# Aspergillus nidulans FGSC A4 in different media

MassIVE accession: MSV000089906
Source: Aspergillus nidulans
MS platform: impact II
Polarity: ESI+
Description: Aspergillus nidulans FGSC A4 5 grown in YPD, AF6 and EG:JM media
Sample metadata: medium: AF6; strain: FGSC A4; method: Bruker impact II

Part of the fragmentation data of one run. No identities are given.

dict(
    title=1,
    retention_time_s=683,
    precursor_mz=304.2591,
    peaks=[(121.0582, 144), (133.0951, 160), (135.1126, 144), (137.0904, 143), (145.0963, 255), (151.1071, 129), (155.9908, 219), (158.0053, 144), (165.0864, 143), (187.1077, 129), (190.1203, 144), (193.1180, 366), (199.1631, 124), (203.1757, 130), (212.2332, 999), (220.1278, 208), (221.1856, 141), (263.1997, 122), (275.1092, 132), (290.2116, 130), (291.1932, 129), (302.2666, 294)]
)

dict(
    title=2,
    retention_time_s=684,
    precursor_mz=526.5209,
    peaks=[(133.0804, 22), (177.1078, 18), (242.2449, 17), (244.0455, 13), (245.2226, 9), (255.2302, 12), (268.2980, 17), (270.2774, 789), (271.2809, 142), (272.2841, 15), (283.2615, 756), (284.2650, 151), (284.2926, 12), (285.2672, 16), (288.2879, 44), (291.2286, 10), (298.3086, 21), (327.2000, 14), (344.3141, 15), (506.5323, 37), (507.5361, 11), (526.5215, 999)]
)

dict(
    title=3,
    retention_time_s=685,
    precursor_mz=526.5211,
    peaks=[(133.0808, 39), (177.1080, 24), (242.2463, 12), (255.2303, 15), (263.2351, 12), (268.2982, 36), (270.2774, 794), (271.2808, 143), (272.2827, 16), (283.2616, 765), (284.2649, 142), (284.2928, 16), (285.2686, 17), (288.2875, 38), (289.2910, 13), (298.3109, 14), (311.2931, 23), (327.2017, 16), (344.3147, 13), (506.5312, 62), (507.5361, 25), (526.5217, 999)]
)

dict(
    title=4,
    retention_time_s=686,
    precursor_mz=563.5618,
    peaks=[(135.1114, 20), (149.1278, 37), (153.1228, 15), (156.1339, 19), (163.1439, 34), (165.1592, 16), (170.1495, 20), (177.1595, 22), (184.1655, 22), (191.1757, 24), (198.1816, 22), (212.1972, 23), (226.2131, 27), (247.2394, 289), (248.2431, 59), (265.2508, 252), (266.2540, 58), (266.2824, 26), (282.2776, 999), (283.2810, 191), (284.2911, 45), (504.5154, 24)]
)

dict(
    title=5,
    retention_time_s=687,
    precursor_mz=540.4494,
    peaks=[(133.0807, 172), (177.1078, 153), (241.2140, 134), (247.2393, 79), (249.9261, 42), (254.2824, 42), (256.2614, 999), (257.2643, 204), (265.2511, 77), (280.2620, 60), (282.2778, 548), (283.1731, 41), (283.2621, 400), (284.2577, 194), (284.2918, 62), (302.2670, 57), (311.2943, 46), (318.2392, 44), (326.3051, 154), (327.2008, 111), (344.3162, 37), (536.5779, 56)]
)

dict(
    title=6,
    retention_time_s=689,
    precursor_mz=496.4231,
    peaks=[(133.0806, 728), (170.1128, 171), (177.1081, 571), (195.1186, 210), (226.2500, 140), (239.1464, 195), (245.2251, 156), (254.2823, 999), (255.2860, 247), (262.2516, 301), (263.2344, 165), (269.2461, 578), (270.2436, 119), (272.2928, 350), (277.2149, 130), (280.2622, 172), (283.1736, 695), (284.1776, 119), (298.2742, 132), (320.2554, 145), (492.5170, 122), (494.5316, 758)]
)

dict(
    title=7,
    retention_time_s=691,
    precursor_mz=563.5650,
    peaks=[(135.1116, 25), (149.1275, 34), (156.1333, 16), (163.1440, 30), (170.1495, 15), (177.1595, 29), (184.1657, 19), (191.1749, 26), (198.1814, 20), (212.1971, 19), (226.2130, 28), (247.2393, 265), (248.2430, 39), (265.2504, 270), (266.2539, 51), (266.2825, 53), (282.2775, 999), (283.2808, 169), (284.2924, 104), (324.3618, 15), (504.5161, 64), (561.4000, 35)]
)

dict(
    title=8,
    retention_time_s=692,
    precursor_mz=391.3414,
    peaks=[(133.0805, 547), (140.0650, 173), (149.0188, 280), (156.1339, 371), (158.1489, 999), (184.0233, 249), (193.1195, 162), (195.1198, 741), (206.1115, 181), (220.1272, 184), (222.1076, 199), (227.1972, 261), (256.2621, 450), (283.2647, 161), (296.3285, 198), (302.2445, 356), (348.2136, 215), (348.2887, 224), (352.3940, 215), (388.3956, 232), (389.2528, 522), (389.3971, 203)]
)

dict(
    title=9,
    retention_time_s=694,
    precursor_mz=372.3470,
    peaks=[(121.0953, 26), (132.1327, 26), (133.0964, 22), (137.1017, 36), (256.2602, 37), (266.9974, 28), (268.2607, 74), (282.2769, 20), (283.2615, 293), (284.2652, 50), (285.0087, 25), (311.2936, 168), (312.2983, 44), (324.3249, 347), (325.3282, 74), (368.3887, 53), (368.4242, 379), (369.2970, 999), (369.3918, 37), (369.4286, 243), (370.3007, 241), (370.4310, 21)]
)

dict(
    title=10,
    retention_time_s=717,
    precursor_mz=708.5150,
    peaks=[(194.1113, 18), (215.1237, 14), (247.2038, 22), (283.2620, 16), (291.2295, 29), (302.2445, 18), (311.2935, 59), (318.2395, 40), (364.2469, 23), (366.2614, 69), (454.3902, 19), (495.2675, 339), (496.2711, 121), (551.3312, 940), (552.3348, 303), (553.3359, 71), (607.3938, 999), (608.3972, 403), (609.3998, 83), (663.4568, 406), (664.4599, 197), (665.4644, 41)]
)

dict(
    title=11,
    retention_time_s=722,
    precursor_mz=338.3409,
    peaks=[(121.0966, 189), (135.1113, 294), (142.1174, 165), (145.0959, 263), (149.1271, 259), (154.1192, 211), (159.1125, 210), (163.1437, 172), (169.1177, 256), (173.1283, 165), (206.1109, 173), (220.1274, 999), (221.1314, 168), (240.2297, 233), (261.2192, 182), (278.2464, 404), (280.2612, 276), (284.2935, 197), (295.2727, 288), (296.2925, 245), (297.2891, 213), (336.2502, 243)]
)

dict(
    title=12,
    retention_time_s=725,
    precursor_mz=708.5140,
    peaks=[(194.1119, 25), (215.1251, 19), (247.2044, 23), (283.2607, 27), (291.2299, 46), (311.2933, 53), (318.2391, 29), (320.2546, 20), (334.2352, 21), (364.2462, 39), (366.2616, 85), (495.2675, 404), (496.2712, 106), (551.3309, 913), (552.3344, 316), (553.3386, 63), (607.3939, 999), (608.3978, 433), (609.4019, 100), (663.4569, 392), (664.4604, 210), (665.4636, 47)]
)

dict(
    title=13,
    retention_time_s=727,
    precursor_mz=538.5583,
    peaks=[(133.0807, 30), (177.1078, 34), (254.2819, 999), (255.2854, 167), (256.2614, 39), (268.2978, 35), (272.2930, 277), (273.2963, 58), (280.2617, 28), (282.2778, 96), (283.2621, 31), (284.2921, 30), (296.3290, 109), (297.3333, 45), (311.2932, 490), (312.2965, 120), (534.5626, 146), (535.3268, 80), (535.5663, 138), (536.3308, 23), (536.5757, 91), (538.5581, 447)]
)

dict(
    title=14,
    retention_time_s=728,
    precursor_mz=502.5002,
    peaks=[(239.2341, 76), (256.2612, 89), (264.2667, 35), (266.2823, 260), (267.2856, 46), (268.2980, 999), (269.3014, 92), (366.3725, 13), (380.3887, 14), (394.4044, 19), (408.4206, 19), (422.4367, 19), (436.4525, 13), (500.4847, 15), (502.4993, 13)]
)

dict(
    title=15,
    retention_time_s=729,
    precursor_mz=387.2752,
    peaks=[(128.0655, 68), (144.1332, 97), (208.9920, 89), (233.0285, 98), (237.1120, 67), (241.0191, 318), (243.0140, 111), (247.0448, 60), (267.2661, 58), (280.2617, 75), (283.2618, 107), (284.2938, 101), (303.3029, 159), (321.3141, 211), (338.3408, 595), (339.3441, 191), (341.1985, 140), (341.3044, 429), (342.3069, 88), (383.3715, 635), (384.3748, 232), (385.2925, 999)]
)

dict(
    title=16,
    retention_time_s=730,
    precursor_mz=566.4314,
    peaks=[(254.1425, 484), (267.2664, 740), (282.2774, 622), (283.2615, 871), (284.2929, 434), (311.2931, 846), (341.3046, 975), (342.3079, 231), (371.2275, 497), (387.2755, 999), (387.7774, 455), (388.2745, 463), (388.7752, 223), (415.2361, 331), (433.2472, 235), (489.2737, 234), (504.5162, 213), (507.2850, 665), (508.2876, 197), (509.2811, 260), (562.5943, 177), (563.5976, 191)]
)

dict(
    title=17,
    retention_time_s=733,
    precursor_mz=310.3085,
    peaks=[(114.0864, 154), (121.0965, 488), (123.1121, 179), (125.0905, 319), (135.1116, 741), (139.1064, 350), (142.1174, 168), (149.1276, 623), (153.1230, 204), (163.1433, 309), (167.1385, 152), (169.1173, 156), (177.1594, 234), (179.1385, 165), (226.2497, 167), (247.2028, 617), (268.2980, 999), (269.3009, 191), (270.2762, 172), (292.2981, 181), (293.2811, 196), (310.3093, 290)]
)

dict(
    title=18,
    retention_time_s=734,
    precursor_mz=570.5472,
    peaks=[(133.0806, 19), (177.1072, 26), (241.0182, 13), (247.2027, 13), (266.2827, 23), (282.2771, 22), (283.2613, 999), (284.2641, 196), (284.2929, 55), (285.2677, 15), (285.2967, 14), (291.2305, 13), (311.2928, 958), (312.2957, 211), (313.2984, 33), (341.3038, 32), (371.2276, 13), (433.2462, 28), (435.2416, 20), (504.5156, 20), (522.5253, 14), (570.5473, 151)]
)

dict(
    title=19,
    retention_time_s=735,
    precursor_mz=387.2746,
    peaks=[(177.1078, 26), (195.1185, 41), (208.9913, 31), (241.0187, 63), (243.0136, 35), (263.2348, 30), (280.2609, 31), (282.2780, 34), (303.3033, 64), (321.3145, 88), (322.3167, 25), (324.3245, 34), (338.3410, 279), (339.3445, 76), (341.1975, 34), (341.3046, 115), (342.3072, 27), (383.2764, 31), (383.3712, 88), (384.3190, 24), (385.2921, 999), (387.2695, 32)]
)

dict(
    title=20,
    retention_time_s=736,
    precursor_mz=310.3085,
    peaks=[(114.0865, 170), (121.0967, 405), (123.1114, 178), (128.1018, 143), (133.0961, 236), (135.1117, 520), (139.1064, 156), (145.0961, 157), (149.0911, 151), (149.1277, 254), (155.1013, 142), (163.1432, 246), (179.1388, 244), (193.1542, 145), (247.2027, 999), (248.2058, 185), (256.2612, 152), (268.2977, 583), (269.3000, 173), (270.2766, 206), (275.1987, 174), (310.3091, 226)]
)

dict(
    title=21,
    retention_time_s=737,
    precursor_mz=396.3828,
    peaks=[(121.0961, 19), (138.1227, 19), (156.1335, 519), (157.1368, 42), (158.1493, 999), (159.1521, 99), (195.1186, 13), (228.2281, 24), (239.2343, 18), (256.2610, 582), (257.2647, 86), (268.2606, 13), (296.2919, 18), (311.2931, 102), (312.2962, 15), (393.2091, 60), (394.2147, 17), (394.3671, 35), (396.3837, 273)]
)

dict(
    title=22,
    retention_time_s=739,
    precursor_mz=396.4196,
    peaks=[(123.1116, 6), (138.1229, 7), (156.1334, 108), (157.1370, 9), (158.1492, 319), (159.1527, 34), (228.2292, 10), (239.2340, 6), (256.2613, 210), (257.2643, 36), (311.2928, 17), (393.2096, 10), (394.3677, 8), (396.4202, 999)]
)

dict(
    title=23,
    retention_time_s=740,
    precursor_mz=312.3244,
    peaks=[(121.0963, 135), (125.0910, 80), (133.0952, 77), (135.1113, 203), (149.0909, 77), (149.1273, 117), (155.1018, 95), (163.1070, 78), (163.1441, 78), (165.1231, 122), (169.1179, 114), (179.1393, 93), (247.2028, 482), (248.2062, 119), (255.2289, 117), (256.2610, 205), (268.2983, 141), (270.2767, 124), (275.1986, 77), (293.2096, 81), (310.3083, 110), (312.3249, 999)]
)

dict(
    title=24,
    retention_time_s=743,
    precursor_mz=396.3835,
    peaks=[(123.1115, 11), (156.1334, 67), (158.1492, 999), (159.1526, 107), (228.2289, 15), (239.2337, 10), (256.2611, 389), (257.2646, 62), (311.2934, 12), (396.3837, 276)]
)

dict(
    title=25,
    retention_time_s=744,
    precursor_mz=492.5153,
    peaks=[(133.0806, 13), (210.1066, 29), (225.2183, 31), (239.2341, 52), (240.2662, 18), (242.2445, 25), (242.2817, 62), (254.2818, 737), (255.2854, 135), (256.2612, 87), (256.2888, 13), (257.2649, 14), (268.2979, 408), (269.3018, 65), (283.1730, 20), (318.2393, 14), (408.4190, 14), (422.4378, 12), (478.4997, 35), (489.3393, 14), (489.3663, 23), (492.5157, 999)]
)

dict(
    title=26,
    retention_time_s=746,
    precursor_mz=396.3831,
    peaks=[(123.1114, 13), (156.1336, 61), (158.1491, 999), (159.1524, 103), (228.2287, 11), (239.2339, 11), (256.2610, 339), (257.2645, 50), (311.2929, 20), (393.2090, 14), (396.3836, 281)]
)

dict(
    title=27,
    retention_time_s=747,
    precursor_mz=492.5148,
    peaks=[(210.1069, 22), (225.2179, 24), (239.2340, 50), (240.2660, 11), (242.2455, 25), (242.2815, 41), (254.2818, 781), (255.2851, 153), (256.2613, 73), (257.2644, 15), (268.2981, 359), (269.3016, 68), (283.1730, 14), (380.3884, 11), (394.4054, 14), (408.4200, 12), (436.4529, 12), (478.4990, 35), (488.3664, 11), (489.3378, 16), (489.3678, 15), (492.5156, 999)]
)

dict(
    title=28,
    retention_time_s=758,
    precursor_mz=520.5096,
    peaks=[(154.1542, 70), (156.1335, 49), (170.1494, 83), (172.1652, 50), (266.2823, 124), (268.2979, 423), (269.3012, 87), (280.2615, 63), (282.2773, 999), (282.3134, 70), (283.2809, 185), (284.2925, 160), (311.2930, 63), (347.1760, 117), (380.3889, 58), (394.4044, 69), (396.3834, 82), (410.3999, 68), (504.5155, 134), (517.3729, 163), (518.3763, 57), (520.5105, 124)]
)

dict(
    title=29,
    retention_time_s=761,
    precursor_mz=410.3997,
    peaks=[(128.1380, 14), (133.0805, 17), (137.1272, 15), (156.1334, 124), (157.1373, 13), (158.1489, 11), (170.1498, 27), (172.1652, 999), (173.1684, 126), (174.1445, 92), (174.1713, 11), (195.1190, 18), (239.2346, 15), (256.2614, 55), (270.2421, 12), (366.3720, 26), (367.3757, 14), (410.3996, 173)]
)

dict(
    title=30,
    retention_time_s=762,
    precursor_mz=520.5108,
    peaks=[(154.1542, 33), (170.1492, 43), (172.1651, 29), (266.2819, 51), (268.2981, 96), (282.2774, 405), (283.2807, 73), (284.2922, 60), (291.1125, 231), (292.1162, 37), (347.1763, 999), (348.1796, 223), (349.1826, 29), (380.3883, 28), (394.4044, 32), (396.3835, 44), (403.2400, 221), (404.2433, 63), (410.3993, 38), (504.5155, 35), (517.3729, 65), (520.5109, 39)]
)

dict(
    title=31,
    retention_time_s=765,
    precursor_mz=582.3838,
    peaks=[(122.0916, 421), (124.0818, 803), (133.0810, 190), (177.1074, 210), (266.2823, 87), (282.2766, 114), (283.2607, 98), (288.2505, 72), (296.2577, 71), (298.3088, 392), (311.2937, 322), (318.2394, 110), (347.1771, 131), (371.2275, 201), (474.3145, 377), (475.3176, 158), (504.5144, 85), (530.3784, 225), (579.3523, 999), (579.4999, 165), (580.3568, 335), (580.4994, 90)]
)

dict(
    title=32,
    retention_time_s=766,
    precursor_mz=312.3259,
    peaks=[(121.0959, 45), (131.0809, 39), (133.0955, 72), (135.1114, 60), (142.1191, 39), (147.1116, 49), (149.0911, 98), (155.1023, 44), (159.1131, 66), (161.1281, 40), (163.1076, 83), (165.1234, 67), (169.1181, 86), (179.1391, 91), (181.1171, 56), (247.2027, 310), (255.2302, 99), (268.2982, 43), (270.2773, 58), (275.2000, 45), (293.2079, 41), (312.3251, 999)]
)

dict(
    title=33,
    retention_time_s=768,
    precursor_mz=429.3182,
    peaks=[(133.0807, 6), (158.0073, 8), (161.1021, 11), (170.0066, 12), (170.1499, 11), (172.0012, 6), (184.0217, 5), (188.1608, 6), (256.2604, 12), (257.2643, 16), (270.2405, 10), (309.2765, 6), (311.2933, 37), (312.2964, 9), (425.2841, 5), (425.4552, 139), (426.4589, 51), (427.2691, 24), (427.3040, 68), (427.3402, 29), (427.4612, 6), (429.3196, 999)]
)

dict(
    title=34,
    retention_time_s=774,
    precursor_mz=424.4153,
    peaks=[(133.0806, 24), (155.9892, 11), (161.1027, 14), (170.0066, 15), (170.1495, 13), (177.1074, 15), (184.0218, 19), (184.1659, 37), (184.2021, 37), (186.1812, 999), (187.1847, 124), (195.1178, 19), (239.1455, 23), (256.2608, 126), (257.2648, 20), (341.2639, 27), (421.2433, 13), (422.4359, 12), (424.4155, 101)]
)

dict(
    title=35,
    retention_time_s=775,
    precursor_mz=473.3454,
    peaks=[(133.0810, 10), (186.1819, 23), (196.0902, 14), (227.1994, 10), (234.2194, 17), (238.2497, 79), (239.2348, 32), (239.2525, 14), (240.2658, 273), (256.2610, 42), (268.2982, 93), (270.2415, 28), (291.1134, 12), (347.1759, 38), (394.4054, 12), (424.4146, 16), (469.3852, 15), (470.3982, 13), (471.2950, 30), (471.3314, 105), (471.3660, 42), (473.3467, 999)]
)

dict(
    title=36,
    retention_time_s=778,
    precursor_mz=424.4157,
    peaks=[(130.1552, 24), (133.0804, 85), (170.0069, 31), (177.1083, 39), (184.0234, 45), (184.1647, 78), (184.2021, 34), (186.1811, 999), (187.1852, 86), (195.1193, 43), (198.0390, 24), (239.1453, 58), (256.2610, 268), (257.2650, 28), (270.2405, 28), (311.2943, 22), (340.3205, 25), (341.2652, 31), (352.6776, 24), (380.4240, 28), (421.2414, 23), (424.4175, 102)]
)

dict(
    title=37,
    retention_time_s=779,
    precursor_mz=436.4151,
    peaks=[(133.0804, 230), (154.1184, 66), (155.9917, 61), (158.0073, 51), (170.0070, 78), (171.1448, 48), (177.1078, 107), (178.9964, 66), (195.1180, 104), (198.1814, 999), (198.2168, 62), (199.1848, 178), (200.0551, 51), (200.1972, 294), (227.1980, 90), (239.1459, 166), (244.2610, 50), (352.1773, 107), (394.4431, 51), (433.2556, 119), (433.2852, 69), (436.4138, 45)]
)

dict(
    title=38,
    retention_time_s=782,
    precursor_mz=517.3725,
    peaks=[(177.0506, 52), (227.1976, 82), (264.2664, 28), (266.2819, 48), (268.2981, 259), (269.3022, 34), (280.2620, 127), (281.2641, 28), (282.2775, 999), (282.3136, 57), (283.2807, 133), (284.2927, 24), (291.1117, 28), (347.1762, 112), (348.1794, 25), (403.2397, 30), (480.5157, 24), (515.3237, 30), (515.3582, 136), (515.3909, 33), (515.4954, 35), (517.3727, 919)]
)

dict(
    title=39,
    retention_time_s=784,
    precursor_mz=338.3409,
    peaks=[(121.0961, 552), (135.1115, 999), (137.1283, 182), (139.1059, 349), (149.1276, 410), (153.1222, 406), (161.1282, 159), (163.1440, 386), (167.1392, 165), (169.1176, 241), (177.1591, 260), (181.1533, 187), (191.1759, 176), (220.1277, 300), (251.2347, 175), (261.2193, 200), (280.2629, 159), (296.2945, 169), (296.3301, 483), (335.1203, 163), (336.2500, 371), (338.3409, 313)]
)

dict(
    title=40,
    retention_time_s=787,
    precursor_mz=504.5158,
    peaks=[(184.2019, 10), (239.2341, 76), (240.2376, 13), (256.2613, 94), (257.2647, 16), (264.2666, 25), (266.2823, 358), (267.2858, 65), (268.2979, 999), (269.3015, 168), (270.3059, 13), (352.3570, 10), (366.3730, 13), (380.3887, 16), (394.4048, 19), (408.4206, 18), (422.4364, 18), (436.4525, 13), (504.5159, 98)]
)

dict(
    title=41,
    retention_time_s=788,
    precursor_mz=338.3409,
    peaks=[(121.0963, 569), (135.1116, 936), (139.1070, 434), (149.0919, 464), (149.1273, 675), (153.1230, 834), (159.1111, 409), (169.1191, 702), (184.0215, 425), (184.1654, 418), (220.1283, 999), (233.2231, 647), (243.2086, 474), (251.2339, 604), (261.2185, 886), (278.2468, 502), (279.2300, 431), (280.2629, 500), (295.2730, 583), (335.1181, 405), (336.2503, 964), (338.3421, 551)]
)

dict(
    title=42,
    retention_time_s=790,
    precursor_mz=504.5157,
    peaks=[(184.2019, 12), (239.2342, 83), (240.2376, 14), (256.2613, 100), (257.2646, 16), (264.2667, 32), (266.2823, 418), (267.2856, 78), (268.2979, 999), (269.3014, 164), (270.3062, 13), (352.3570, 11), (366.3728, 15), (380.3889, 17), (394.4047, 20), (408.4205, 20), (422.4362, 19), (436.4524, 14), (501.3784, 11), (504.5159, 113)]
)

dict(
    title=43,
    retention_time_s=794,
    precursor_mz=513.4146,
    peaks=[(133.0807, 72), (177.1080, 31), (238.1015, 15), (239.1460, 14), (244.2601, 25), (268.2982, 32), (269.3015, 66), (270.3047, 86), (271.3085, 27), (272.2935, 14), (280.2614, 38), (283.1740, 27), (327.1992, 38), (341.3043, 67), (342.3080, 16), (347.1768, 29), (509.5466, 236), (510.5510, 89), (511.3658, 18), (511.3988, 28), (511.5573, 17), (513.4147, 999)]
)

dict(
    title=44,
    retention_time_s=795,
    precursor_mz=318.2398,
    peaks=[(155.0999, 161), (155.9916, 176), (156.9963, 145), (157.9853, 147), (170.0068, 255), (173.0055, 163), (183.9974, 183), (199.0472, 354), (212.0544, 253), (219.1704, 147), (226.0697, 201), (241.0943, 242), (254.0770, 149), (255.2296, 999), (256.2593, 150), (283.1419, 210), (310.1822, 206), (311.1761, 156), (315.1769, 924), (315.2161, 149), (316.2117, 309), (318.2386, 917)]
)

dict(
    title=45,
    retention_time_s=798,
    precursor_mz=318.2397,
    peaks=[(147.0753, 213), (157.9844, 192), (170.0061, 285), (171.0137, 430), (171.9996, 173), (172.0215, 428), (173.0062, 200), (183.9971, 203), (184.0221, 192), (185.0292, 185), (185.9936, 223), (198.0380, 209), (199.0453, 266), (212.0562, 219), (219.1692, 223), (226.0723, 252), (255.1090, 189), (255.2293, 477), (310.1805, 178), (315.1774, 676), (316.1797, 261), (318.2390, 999)]
)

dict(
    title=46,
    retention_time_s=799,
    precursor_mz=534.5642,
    peaks=[(239.2344, 38), (256.2609, 52), (266.2821, 15), (268.2985, 95), (278.2472, 17), (280.2617, 38), (282.2772, 22), (294.3140, 35), (296.2565, 32), (296.3295, 610), (297.3330, 124), (298.2726, 30), (298.3363, 18), (363.7895, 24), (394.4025, 14), (408.4209, 16), (408.7870, 24), (531.3518, 32), (531.3889, 517), (532.3925, 193), (532.5483, 23), (534.5630, 999)]
)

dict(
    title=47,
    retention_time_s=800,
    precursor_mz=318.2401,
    peaks=[(155.9912, 306), (157.9863, 144), (164.1392, 150), (168.0065, 175), (170.0064, 206), (183.1706, 185), (183.9972, 350), (185.0299, 215), (196.0377, 131), (199.0450, 203), (212.0542, 190), (213.0607, 252), (219.1722, 181), (255.2287, 999), (256.2322, 161), (297.1581, 144), (303.1411, 133), (310.1796, 162), (315.1775, 482), (316.1799, 213), (316.2065, 161), (318.2400, 804)]
)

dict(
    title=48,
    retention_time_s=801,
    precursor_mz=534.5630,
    peaks=[(239.2344, 43), (256.2611, 44), (268.2988, 75), (278.2463, 23), (280.2623, 43), (282.2784, 21), (294.3151, 21), (296.2570, 19), (296.3299, 625), (297.3331, 134), (298.2729, 33), (298.3386, 13), (363.7901, 24), (381.8008, 14), (408.4198, 13), (408.7888, 28), (436.4519, 15), (478.4987, 12), (531.3893, 593), (532.3925, 193), (532.5489, 16), (534.5630, 999)]
)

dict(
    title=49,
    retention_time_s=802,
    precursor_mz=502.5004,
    peaks=[(184.2021, 11), (239.2343, 82), (256.2614, 102), (257.2646, 12), (264.2668, 66), (265.2705, 12), (266.2826, 395), (267.2860, 68), (268.2982, 999), (269.3018, 93), (352.3573, 12), (366.3733, 16), (380.3888, 19), (394.4051, 22), (408.4210, 24), (422.4365, 22), (436.4528, 15)]
)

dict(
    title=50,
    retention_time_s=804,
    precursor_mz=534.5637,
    peaks=[(133.0802, 14), (239.2342, 29), (256.2624, 36), (268.2982, 87), (269.3014, 14), (278.2456, 18), (280.2620, 44), (282.2762, 16), (294.3139, 16), (296.2578, 22), (296.3298, 606), (297.3335, 114), (298.2726, 30), (298.3362, 14), (363.7899, 29), (408.4190, 14), (408.7877, 22), (531.3892, 561), (532.3577, 17), (532.3925, 207), (532.5473, 16), (534.5634, 999)]
)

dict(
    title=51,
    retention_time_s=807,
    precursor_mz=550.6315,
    peaks=[(133.0809, 12), (177.1074, 10), (239.2343, 23), (256.2615, 24), (264.2655, 11), (266.2829, 16), (268.2982, 410), (269.3017, 71), (280.2617, 11), (396.3843, 15), (504.5148, 11), (506.5320, 999), (507.5349, 378), (508.5387, 71), (546.4094, 13), (547.3830, 43), (548.3813, 11), (550.6309, 646)]
)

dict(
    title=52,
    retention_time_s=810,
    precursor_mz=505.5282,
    peaks=[(170.1858, 11), (182.1861, 11), (184.2016, 13), (198.2179, 10), (239.2341, 95), (240.2372, 16), (256.2612, 120), (257.2646, 21), (264.2669, 16), (266.2823, 585), (267.2856, 116), (268.2979, 999), (269.3015, 177), (270.3055, 15), (352.3564, 14), (366.3733, 17), (380.3886, 21), (394.4045, 26), (408.4205, 25), (422.4360, 25), (436.4523, 17)]
)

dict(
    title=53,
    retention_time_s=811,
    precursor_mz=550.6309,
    peaks=[(133.0816, 8), (156.1331, 10), (177.1075, 12), (239.2334, 9), (256.2630, 17), (264.2674, 12), (266.2819, 32), (268.2980, 163), (269.3010, 32), (327.2003, 15), (396.3836, 10), (429.3192, 10), (504.5154, 16), (506.5312, 430), (507.5346, 179), (508.5382, 25), (532.4833, 9), (533.4910, 13), (546.4086, 30), (547.3792, 48), (548.3781, 13), (550.6309, 999)]
)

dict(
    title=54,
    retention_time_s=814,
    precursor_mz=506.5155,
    peaks=[(170.1861, 13), (182.1863, 13), (184.2019, 15), (196.2023, 11), (198.2178, 12), (239.2342, 93), (240.2377, 17), (256.2613, 126), (257.2648, 23), (266.2825, 652), (267.2859, 134), (268.2981, 999), (269.3016, 188), (270.3055, 19), (352.3571, 15), (366.3730, 17), (380.3890, 25), (394.4046, 26), (408.4209, 25), (422.4369, 26), (436.4524, 18), (504.5161, 183)]
)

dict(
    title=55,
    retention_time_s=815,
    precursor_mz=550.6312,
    peaks=[(133.0810, 14), (177.1076, 12), (239.2343, 14), (256.2615, 16), (264.2664, 18), (266.2830, 35), (268.2983, 86), (269.3019, 22), (280.2603, 19), (504.5150, 29), (505.5190, 17), (506.5317, 255), (507.5359, 108), (508.5369, 22), (532.4858, 11), (533.4911, 12), (546.4079, 17), (547.3149, 10), (547.3771, 45), (547.4945, 10), (548.3825, 19), (550.6312, 999)]
)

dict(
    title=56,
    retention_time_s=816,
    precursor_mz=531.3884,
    peaks=[(151.0921, 22), (205.1042, 13), (327.2000, 47), (328.2051, 37), (329.2053, 16), (359.2057, 25), (451.7900, 21), (453.7861, 55), (471.7963, 27), (485.3488, 29), (487.2765, 14), (516.4799, 17), (518.4945, 13), (527.4373, 25), (528.4368, 16), (529.2667, 12), (529.3383, 30), (529.3736, 49), (529.4105, 40), (529.4597, 14), (529.5127, 27), (531.3889, 999)]
)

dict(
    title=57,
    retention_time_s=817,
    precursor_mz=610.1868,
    peaks=[(133.0804, 146), (147.0602, 85), (177.1086, 161), (221.0809, 380), (266.9974, 292), (281.0492, 351), (283.2612, 103), (285.0077, 109), (299.0606, 159), (318.2394, 871), (319.2429, 176), (324.1974, 86), (355.0696, 999), (356.0690, 364), (357.0672, 220), (400.9864, 160), (415.0362, 94), (578.4639, 134), (579.4656, 101), (606.4305, 325), (607.4330, 139), (607.5278, 110)]
)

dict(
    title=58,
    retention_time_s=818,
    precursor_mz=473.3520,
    peaks=[(155.9905, 9), (158.0061, 6), (170.0071, 11), (183.1345, 6), (186.0169, 7), (199.0220, 6), (238.2501, 7), (240.2656, 13), (268.2974, 9), (270.2410, 31), (275.1068, 6), (307.1077, 11), (318.2407, 8), (363.1720, 12), (366.2632, 6), (469.3864, 15), (470.3219, 10), (470.3925, 14), (471.2949, 36), (471.3305, 111), (471.3672, 30), (473.3469, 999)]
)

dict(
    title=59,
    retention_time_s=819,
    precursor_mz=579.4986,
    peaks=[(122.0905, 13), (133.0805, 35), (177.1080, 25), (185.1500, 14), (186.1525, 11), (205.1037, 18), (248.2056, 14), (283.1731, 11), (284.2646, 21), (288.2518, 29), (296.2557, 35), (371.2278, 32), (429.3220, 14), (506.5305, 12), (507.5332, 17), (575.4163, 473), (576.4185, 360), (576.4960, 17), (577.3762, 99), (577.4207, 83), (577.4893, 12), (579.4985, 999)]
)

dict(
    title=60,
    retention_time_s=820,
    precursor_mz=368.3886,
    peaks=[(158.0063, 10), (170.9906, 7), (176.1396, 12), (194.1121, 11), (200.1953, 14), (206.1126, 11), (244.1561, 10), (256.2614, 338), (257.2651, 50), (258.2659, 7), (280.1513, 11), (283.2618, 70), (311.1623, 8), (320.2547, 99), (321.2566, 21), (322.1970, 7), (324.3254, 121), (325.3284, 19), (339.1959, 8), (366.2616, 19), (366.3726, 6), (368.3886, 999)]
)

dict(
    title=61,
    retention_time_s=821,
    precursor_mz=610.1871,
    peaks=[(133.0803, 70), (147.0603, 72), (177.1079, 64), (221.0812, 342), (222.0818, 96), (239.0912, 75), (266.9972, 264), (267.9970, 57), (281.0493, 320), (282.0502, 60), (285.0087, 100), (299.0602, 93), (318.2393, 599), (319.2424, 78), (355.0694, 999), (356.0700, 406), (357.0681, 226), (400.9854, 116), (415.0375, 84), (578.4617, 64), (606.4289, 189), (607.4303, 74)]
)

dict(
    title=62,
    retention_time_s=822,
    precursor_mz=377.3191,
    peaks=[(176.1041, 126), (190.0821, 919), (190.1548, 401), (197.1280, 123), (211.1430, 172), (251.1766, 199), (252.1840, 573), (253.1899, 208), (255.2295, 141), (308.1990, 240), (332.1653, 117), (332.2182, 999), (333.2223, 272), (334.1836, 243), (334.2336, 178), (336.1964, 212), (352.1925, 119), (354.2075, 115), (373.2207, 122), (374.2221, 148), (375.1998, 209), (375.2352, 531)]
)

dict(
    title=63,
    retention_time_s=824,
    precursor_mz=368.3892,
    peaks=[(176.1379, 45), (192.0970, 12), (194.1113, 24), (200.1988, 14), (220.1265, 17), (236.1214, 13), (244.1543, 50), (256.2611, 327), (257.2646, 55), (266.9976, 13), (280.1498, 28), (283.2614, 211), (284.2661, 17), (311.1629, 25), (319.2437, 16), (320.2544, 234), (321.2578, 58), (324.3253, 224), (325.3266, 69), (337.1802, 13), (366.2597, 28), (368.3884, 999)]
)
